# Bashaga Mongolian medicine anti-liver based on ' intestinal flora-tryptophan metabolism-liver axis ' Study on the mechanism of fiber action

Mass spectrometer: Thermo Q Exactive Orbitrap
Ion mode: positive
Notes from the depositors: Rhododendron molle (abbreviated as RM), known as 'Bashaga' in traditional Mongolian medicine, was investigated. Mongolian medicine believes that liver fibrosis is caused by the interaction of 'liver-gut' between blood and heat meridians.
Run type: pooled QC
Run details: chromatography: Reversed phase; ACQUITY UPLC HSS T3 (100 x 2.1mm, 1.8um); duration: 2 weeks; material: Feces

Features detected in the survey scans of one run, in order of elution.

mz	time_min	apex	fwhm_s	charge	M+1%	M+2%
373.3104	9.66	6.4e5	30	-	-	-
336.3111	9.66	6.1e5	6	-	-	-
385.3467	9.66	5.4e5	17	-	-	-
483.3445	9.66	5.2e5	13	-	-	-
797.4182	9.66	4.9e5	13	-	-	-
457.3305	9.66	4.9e5	19	-	-	-
855.4613	9.66	4.8e5	17	-	-	-
471.3460	9.66	4.8e5	11	-	-	-
511.1294	9.66	4.6e5	8	-	-	-
781.5295	9.66	4.4e5	8	-	-	-
453.2616	9.66	4.3e5	19	-	-	-
499.3404	9.66	4.2e5	8	-	-	-
659.4485	9.66	4.1e5	11	-	-	-
864.6254	9.66	3.8e5	8	-	-	-
371.2404	9.66	3.6e5	17	-	-	-
711.3833	9.66	3.6e5	24	-	-	-
465.1652	9.66	3.5e5	17	-	-	-
368.4255	9.66	3.4e5	34	-	-	-
591.4621	9.66	3.0e5	17	-	-	-
454.2932	9.66	2.8e5	17	-	-	-
589.4462	9.66	2.6e5	19	-	-	-
514.3225	9.66	2.5e5	47	-	-	-
431.3527	9.66	2.3e5	13	-	-	-
228.0076	9.66	2.1e5	28	-	-	-
322.2742	9.69	2.3e6	6	-	-	-
525.3400	9.69	2.1e6	13	1	31	-
303.2320	9.69	1.9e6	8	-	-	-
379.2846	9.69	1.7e6	8	1	24	-
265.2527	9.69	1.3e6	13	-	-	-
175.1484	9.69	1.1e6	15	-	-	-
118.0656	9.69	1.1e6	21	-	-	-
161.1327	9.69	1.0e6	17	-	-	-
205.1057	9.69	1.0e6	8	-	-	-
163.1483	9.69	9.1e5	21	-	-	-
165.1641	9.69	7.0e5	8	-	-	-
531.3499	9.69	6.6e5	9	-	-	-
121.1016	9.69	6.2e5	13	-	-	-
371.2947	9.69	5.9e5	11	-	-	-
123.1172	9.69	5.4e5	15	-	-	-
109.1017	9.69	5.3e5	15	-	-	-
151.1484	9.69	5.0e5	15	-	-	-
297.2415	9.69	4.3e5	15	-	-	-
137.1327	9.69	4.0e5	13	-	-	-
519.3064	9.69	3.7e5	45	-	-	-
445.2943	9.69	2.7e5	13	-	-	-
417.2438	9.73	1.8e6	23	2	44	-
512.5041	9.73	1.1e6	9	1	35	-
395.2946	9.73	5.4e5	13	-	-	-
833.4801	9.73	4.8e5	41	1	60	-
508.3766	9.73	3.1e5	6	-	-	-
151.1120	9.73	2.2e5	28	-	-	-
409.3468	9.76	2.0e6	9	-	-	-
313.2528	9.76	1.9e6	6	-	-	-
203.1797	9.76	1.9e6	9	-	-	-
457.3678	9.76	1.8e6	9	1	28	-
480.3842	9.76	1.7e6	6	-	-	-
207.1747	9.76	1.6e6	11	-	-	-
269.2477	9.76	1.6e6	6	-	-	-
403.3364	9.76	1.4e6	6	-	-	-
189.1640	9.76	1.4e6	11	-	-	-
201.1640	9.76	1.2e6	6	-	-	-
149.1328	9.76	1.2e6	15	-	-	-
195.1747	9.76	1.1e6	6	-	-	-
273.2215	9.76	1.1e6	6	-	-	-
410.3502	9.76	9.9e5	9	-	-	-
459.3456	9.76	9.8e5	13	-	-	-
217.1955	9.76	7.2e5	11	-	-	-
147.1170	9.76	7.1e5	19	-	-	-
259.2059	9.76	7.0e5	9	-	-	-
187.1484	9.76	7.0e5	6	-	-	-
133.1015	9.76	6.6e5	17	-	-	-
629.4393	9.76	6.5e5	17	-	-	-
193.1590	9.76	6.0e5	15	-	-	-
233.1902	9.76	6.0e5	9	-	-	-
205.1590	9.76	5.9e5	13	-	-	-
119.0860	9.76	5.2e5	13	-	-	-
159.1171	9.76	4.9e5	9	-	-	-
221.1903	9.76	4.6e5	9	-	-	-
139.1120	9.76	4.0e5	11	-	-	-
191.1796	9.76	2.7e5	9	-	-	-
165.1277	9.76	2.1e5	24	-	-	-
631.4546	9.80	2.1e6	9	1	46	-
663.4808	9.80	1.5e6	11	1	47	-
487.3243	9.80	1.3e6	9	-	-	-
177.1640	9.80	1.1e6	11	-	-	-
231.1746	9.80	9.7e5	9	-	-	-
485.3244	9.80	9.7e5	9	-	-	-
441.3362	9.80	8.9e5	17	-	-	-
215.1796	9.80	8.6e5	9	-	-	-
495.3449	9.80	7.4e5	9	-	-	-
357.2790	9.80	6.5e5	11	-	-	-
261.2215	9.80	5.2e5	7	-	-	-
627.4232	9.80	4.5e5	17	-	-	-
559.3980	9.80	4.4e5	13	-	-	-
145.1014	9.80	4.3e5	11	-	-	-
174.9570	9.80	3.8e5	38	-	-	-
499.3764	9.80	3.6e5	19	-	-	-
447.3468	9.80	1.9e5	15	-	-	-
440.2928	9.83	1.1e6	6	-	-	-
439.2850	9.83	5.8e5	13	-	-	-
413.3049	9.83	3.9e5	19	-	-	-
201.2352	9.83	3.6e5	34	-	-	-
326.2692	9.83	3.5e5	9	-	-	-
130.1661	9.83	1.5e5	19	-	-	-
467.3274	9.87	2.1e6	9	-	-	-
443.2981	9.87	1.3e6	9	1	26	-
633.4706	9.87	1.1e6	9	-	-	-
267.2685	9.87	1.0e6	13	-	-	-
423.2895	9.87	8.8e5	9	-	-	-
471.3469	9.87	7.5e5	9	-	-	-
179.1433	9.87	7.3e5	11	-	-	-
285.2788	9.87	6.2e5	11	-	-	-
130.1540	9.87	3.7e5	26	-	-	-
445.3682	9.87	2.1e5	15	-	-	-
247.1324	9.91	1.7e6	9	-	-	-
427.3035	9.91	1.6e6	11	-	-	-
225.6190	9.91	1.0e6	9	-	-	-
385.3467	9.91	7.8e5	9	-	-	-
165.0913	9.91	7.1e5	9	-	-	-
352.3213	9.91	5.7e5	9	-	-	-
374.3032	9.91	5.4e5	9	-	-	-
382.2442	9.91	5.4e5	9	-	-	-
291.2321	9.94	1.7e6	9	-	-	-
177.1276	9.94	4.6e5	13	-	-	-
863.5258	9.94	2.2e5	15	-	-	-
427.3207	9.94	2.1e5	9	-	-	-
528.3184	9.94	1.8e5	32	-	-	-
280.2637	9.94	1.6e5	13	-	-	-
464.2902	9.98	2.2e6	9	-	-	-
399.2722	9.98	2.2e6	9	1	21	-
602.4334	9.98	1.9e6	9	-	-	-
455.3505	9.98	1.8e6	9	1	35	-
441.3004	9.98	1.6e6	9	-	-	-
423.3261	9.98	1.2e6	9	-	-	-
415.3575	9.98	1.1e6	9	1	31	-
367.1895	9.98	1.1e6	11	-	-	-
425.3053	9.98	8.4e5	9	-	-	-
381.3520	9.98	6.9e5	23	1	32	-
151.0755	9.98	4.0e5	17	-	-	-
142.9838	9.98	3.5e5	65	-	-	-
445.3319	9.98	2.9e5	13	-	-	-
821.6025	9.98	2.5e5	17	-	-	-
176.9530	9.98	2.0e5	13	-	-	-
442.3077	10.01	1.5e6	9	-	-	-
443.3151	10.01	1.3e6	9	-	-	-
479.2774	10.01	9.2e5	11	-	-	-
504.3778	10.01	7.3e5	9	-	-	-
191.1068	10.01	5.8e5	17	-	-	-
342.3008	10.01	5.1e5	13	-	-	-
205.1227	10.01	3.5e5	13	-	-	-
185.1540	10.01	2.9e5	13	-	-	-
395.3313	10.01	2.1e5	28	-	-	-
314.3054	10.05	1.8e6	8	-	-	-
333.2635	10.05	7.8e5	8	-	-	-
490.3092	10.05	5.9e5	24	2	71	-
411.3263	10.05	4.7e5	15	-	-	-
199.1695	10.05	4.6e5	13	-	-	-
282.9105	10.05	4.2e5	32	-	-	-
286.9065	10.05	4.1e5	32	-	-	-
172.9565	10.05	3.5e5	43	-	-	-
365.2687	10.05	3.3e5	8	-	-	-
446.2648	10.09	2.1e6	23	2	49	-
294.2794	10.09	1.5e6	17	1	24	-
350.2903	10.09	1.4e6	13	-	-	-
355.2457	10.09	1.2e6	11	-	-	-
380.3160	10.09	7.2e5	8	-	-	-
891.5224	10.09	5.2e5	24	1	54	-
543.3512	10.09	4.5e5	15	-	-	-
661.4071	10.09	4.3e5	23	1	58	-
518.3936	10.09	3.2e5	6	-	-	-
510.3923	10.09	2.9e5	15	-	-	-
465.8208	10.09	2.8e5	30	-	-	-
605.3138	10.09	2.5e5	19	-	-	-
325.9375	10.09	2.3e5	54	-	-	-
471.2992	10.09	2.1e5	15	-	-	-
224.9885	10.09	1.7e5	15	-	-	-
214.2532	10.09	1.7e5	47	-	-	-
330.3004	10.09	1.5e5	11	-	-	-
145.9856	10.09	1.5e5	11	-	-	-
427.3576	10.12	2.3e6	8	1	33	-
451.3186	10.12	1.3e6	11	1	29	-
429.3367	10.12	1.0e6	13	1	31	-
485.3246	10.12	9.4e5	13	-	-	-
707.5446	10.12	5.8e5	8	-	-	-
693.5542	10.12	3.6e5	43	-	-	-
556.4057	10.12	2.9e5	15	-	-	-
336.2897	10.15	2.1e6	8	-	-	-
407.3307	10.15	1.1e6	8	-	-	-
431.3524	10.15	9.4e5	43	-	-	-
117.9599	10.15	5.1e5	34	-	-	-
111.0247	10.15	4.3e5	26	-	-	-
360.2277	10.15	3.2e5	43	-	-	-
138.9803	10.15	2.3e5	11	-	-	-
302.1860	10.15	2.3e5	15	-	-	-
123.0921	10.15	1.9e5	26	-	-	-
223.9886	10.19	1.8e6	77	-	-	-
440.2896	10.19	1.7e6	9	-	-	-
284.9111	10.19	9.0e5	81	-	-	-
397.3469	10.19	8.2e5	11	-	-	-
178.9910	10.19	7.4e5	47	-	-	-
142.9837	10.19	6.9e5	13	-	-	-
369.3518	10.19	6.8e5	34	-	-	-
195.9938	10.19	4.1e5	28	-	-	-
108.0233	10.19	3.8e5	56	-	-	-
101.5093	10.19	3.6e5	28	-	-	-
120.5276	10.19	3.3e5	17	-	-	-
558.3853	10.19	3.2e5	24	-	-	-
185.9891	10.19	3.1e5	64	-	-	-
112.9672	10.19	3.1e5	47	-	-	-
397.3104	10.19	3.0e5	13	-	-	-
529.3397	10.19	2.9e5	23	-	-	-
680.5408	10.19	2.5e5	17	-	-	-
213.9832	10.19	2.4e5	23	-	-	-
120.0259	10.23	2.3e6	62	-	-	-
112.5201	10.23	2.3e6	38	-	-	-
111.5194	10.23	1.9e6	47	-	-	-
165.9831	10.23	1.7e6	51	-	-	-
158.9863	10.23	1.6e6	45	-	-	-
115.9645	10.23	1.1e6	45	-	-	-
112.5184	10.23	8.9e5	45	-	-	-
469.3293	10.23	8.9e5	11	-	-	-
600.4160	10.23	7.9e5	9	-	-	-
181.9884	10.23	4.7e5	19	-	-	-
110.0166	10.23	3.7e5	41	-	-	-
208.0154	10.23	3.6e5	26	-	-	-
120.0153	10.23	3.4e5	9	-	-	-
132.0324	10.23	3.3e5	43	-	-	-
100.0119	10.23	3.0e5	43	-	-	-
328.9156	10.23	2.9e5	13	-	-	-
140.9514	10.23	2.6e5	23	-	-	-
116.1438	10.23	2.1e5	23	-	-	-
110.5190	10.26	8.3e5	41	-	-	-
378.3342	10.26	7.7e5	15	-	-	-
145.9807	10.26	5.3e5	43	-	-	-
415.3207	10.26	4.9e5	11	-	-	-
171.9932	10.26	3.4e5	58	-	-	-
130.5219	10.26	3.2e5	23	-	-	-
160.9838	10.26	2.5e5	19	-	-	-
155.9876	10.26	2.0e5	56	-	-	-
191.1068	10.30	7.2e5	13	-	-	-
111.9848	10.30	6.7e5	53	-	-	-
142.9838	10.30	5.7e5	19	-	-	-
198.0175	10.30	4.8e5	38	-	-	-
354.9321	10.30	3.2e5	43	-	-	-
157.9887	10.30	2.6e5	21	-	-	-
122.9642	10.30	2.1e5	17	-	-	-
196.0171	10.33	2.3e6	41	-	-	-
127.0393	10.33	2.1e6	9	-	-	-
723.3882	10.33	1.7e6	9	-	-	-
132.0354	10.33	1.7e6	51	-	-	-
152.9951	10.33	1.6e6	49	-	-	-
331.2843	10.33	1.5e6	6	-	-	-
540.5353	10.33	1.4e6	11	1	29	-
133.5303	10.33	1.1e6	53	-	-	-
121.0236	10.33	1.0e6	30	-	-	-
179.9857	10.33	1.0e6	60	-	-	-
175.1483	10.33	1.0e6	6	-	-	-
365.3206	10.33	9.7e5	9	-	-	-
153.9936	10.33	9.7e5	53	-	-	-
306.2793	10.33	9.2e5	15	-	-	-
463.2821	10.33	8.6e5	17	-	-	-
203.1797	10.33	8.2e5	9	-	-	-
177.1640	10.33	7.5e5	17	-	-	-
108.5181	10.33	6.3e5	34	-	-	-
155.9908	10.33	5.8e5	30	-	-	-
399.3259	10.33	5.8e5	13	-	-	-
201.1640	10.33	5.6e5	6	-	-	-
235.1328	10.33	4.6e5	13	-	-	-
257.2268	10.33	4.4e5	19	-	-	-
191.1796	10.33	4.2e5	6	-	-	-
425.3052	10.33	4.2e5	17	-	-	-
111.9688	10.33	4.0e5	24	-	-	-
457.3302	10.33	3.8e5	34	-	-	-
147.1170	10.33	3.3e5	11	-	-	-
109.5158	10.33	3.0e5	32	-	-	-
243.0026	10.33	2.7e5	38	-	-	-
193.0067	10.33	2.4e5	13	-	-	-
345.7062	10.33	2.3e5	45	-	-	-
243.1207	10.33	2.3e5	43	-	-	-
163.9907	10.37	2.2e6	58	-	-	-
361.1673	10.37	2.2e6	6	-	-	-
143.9811	10.37	2.0e6	66	-	-	-
340.3213	10.37	1.7e6	6	-	-	-
475.2856	10.37	1.7e6	24	2	66	-
314.3054	10.37	1.3e6	8	-	-	-
122.0968	10.37	1.3e6	135	-	-	-
573.3343	10.37	1.1e6	8	-	-	-
359.1670	10.37	7.8e5	13	-	-	-
165.9911	10.37	7.2e5	51	-	-	-
130.1542	10.37	5.9e5	49	-	-	-
140.9857	10.37	5.5e5	47	-	-	-
679.5384	10.37	5.5e5	32	-	-	-
203.9713	10.37	4.7e5	49	-	-	-
119.0860	10.37	3.7e5	8	-	-	-
389.2484	10.37	3.7e5	36	-	-	-
571.3803	10.37	3.7e5	11	-	-	-
133.1014	10.37	3.5e5	13	-	-	-
519.3295	10.37	3.0e5	28	-	-	-
170.9810	10.37	2.7e5	9	-	-	-
215.1795	10.37	2.6e5	15	-	-	-
139.9945	10.37	2.5e5	8	-	-	-
426.2337	10.37	2.0e5	34	-	-	-
312.6767	10.40	1.8e6	6	-	-	-
391.3209	10.40	1.7e6	9	-	-	-
100.5105	10.40	1.6e6	60	-	-	-
347.1391	10.40	1.4e6	6	-	-	-
476.2895	10.40	1.3e6	11	-	-	-
176.1563	10.40	9.1e5	6	-	-	-
130.5335	10.40	8.5e5	70	-	-	-
133.0333	10.40	6.1e5	32	-	-	-
357.2789	10.40	5.7e5	15	-	-	-
100.9571	10.40	4.4e5	30	-	-	-
166.9910	10.40	4.3e5	32	-	-	-
161.1326	10.40	4.2e5	15	-	-	-
100.0145	10.40	3.8e5	53	-	-	-
113.5188	10.40	3.5e5	36	-	-	-
122.0717	10.40	3.4e5	17	-	-	-
211.0106	10.40	3.2e5	41	-	-	-
489.2310	10.40	3.2e5	43	-	-	-
109.5245	10.40	2.4e5	58	-	-	-
166.9833	10.40	2.1e5	23	-	-	-
637.3052	10.44	2.1e6	6	-	-	-
481.2930	10.44	1.5e6	11	1	41	-
659.2876	10.44	1.2e6	6	-	-	-
457.3506	10.44	1.1e6	11	-	-	-
114.0170	10.44	9.3e5	58	-	-	-
439.3192	10.44	8.7e5	19	-	-	-
203.0218	10.44	3.3e5	53	-	-	-
495.3450	10.48	2.1e6	11	-	-	-
394.3317	10.48	1.8e6	11	-	-	-
140.9914	10.48	1.7e6	62	-	-	-
381.2047	10.48	1.7e6	13	-	-	-
600.4167	10.48	1.2e6	6	-	-	-
587.4244	10.48	1.0e6	9	-	-	-
189.1640	10.48	8.6e5	9	-	-	-
221.0122	10.48	6.4e5	53	-	-	-
182.0180	10.48	5.9e5	45	-	-	-
485.3246	10.48	5.9e5	21	-	-	-
185.0078	10.48	5.1e5	47	-	-	-
484.2756	10.48	5.0e5	38	-	-	-
573.4132	10.48	4.6e5	15	-	-	-
167.9822	10.48	4.2e5	39	-	-	-
432.3561	10.48	4.0e5	24	-	-	-
570.4207	10.48	3.8e5	19	-	-	-
949.5635	10.48	3.4e5	23	-	-	-
167.9864	10.48	3.1e5	30	-	-	-
437.3041	10.48	3.0e5	11	-	-	-
657.4335	10.48	2.8e5	15	-	-	-
186.9813	10.51	2.3e6	83	-	-	-
513.3378	10.51	1.1e6	19	1	39	-
140.9958	10.51	1.0e6	83	-	-	-
226.0122	10.51	1.0e6	83	-	-	-
471.3447	10.51	8.8e5	13	-	-	-
128.9510	10.51	7.8e5	56	-	-	-
193.1590	10.51	5.3e5	9	-	-	-
228.0076	10.51	5.0e5	81	-	-	-
465.1653	10.51	4.5e5	15	-	-	-
501.3573	10.51	4.5e5	17	-	-	-
627.4228	10.51	4.2e5	23	-	-	-
473.3455	10.51	4.1e5	24	-	-	-
663.4801	10.51	3.8e5	26	-	-	-
188.9788	10.51	3.8e5	58	-	-	-
409.3460	10.51	3.7e5	13	-	-	-
374.7268	10.51	3.5e5	36	-	-	-
299.2584	10.51	2.6e5	17	-	-	-
185.9836	10.51	2.2e5	34	-	-	-
613.4441	10.55	1.7e6	26	-	-	-
556.5301	10.55	1.6e6	15	1	33	-
631.4546	10.55	1.4e6	26	1	29	-
455.3154	10.55	1.4e6	9	-	-	-
573.4511	10.55	9.9e5	15	1	40	-
629.4389	10.55	8.5e5	26	1	52	-
661.4648	10.55	7.1e5	28	1	41	-
611.4282	10.55	6.5e5	23	-	-	-
224.0118	10.55	5.1e5	32	-	-	-
735.5013	10.55	5.0e5	13	-	-	-
180.0222	10.55	4.5e5	13	-	-	-
172.9565	10.55	4.3e5	17	-	-	-
387.3622	10.55	4.0e5	15	-	-	-
331.2067	10.55	3.2e5	28	-	-	-
559.3970	10.55	3.1e5	26	-	-	-
195.0093	10.55	2.7e5	51	-	-	-
125.9644	10.55	2.0e5	38	-	-	-
263.2371	10.58	1.9e6	9	-	-	-
283.2633	10.58	1.3e6	9	-	-	-
281.2477	10.58	1.0e6	9	-	-	-
578.5124	10.58	9.7e5	13	-	-	-
376.1935	10.58	8.8e5	11	-	-	-
227.6268	10.58	8.3e5	6	-	-	-
247.1400	10.58	8.1e5	8	-	-	-
226.6266	10.58	7.1e5	8	-	-	-
371.2407	10.58	6.2e5	28	-	-	-
515.3534	10.58	5.2e5	11	-	-	-
663.4223	10.58	5.2e5	19	-	-	-
383.3310	10.58	4.9e5	47	-	-	-
445.2773	10.58	3.5e5	21	-	-	-
201.2330	10.58	3.5e5	88	-	-	-
435.4443	10.58	3.3e5	13	-	-	-
406.3293	10.58	3.3e5	19	-	-	-
473.3089	10.58	3.3e5	15	-	-	-
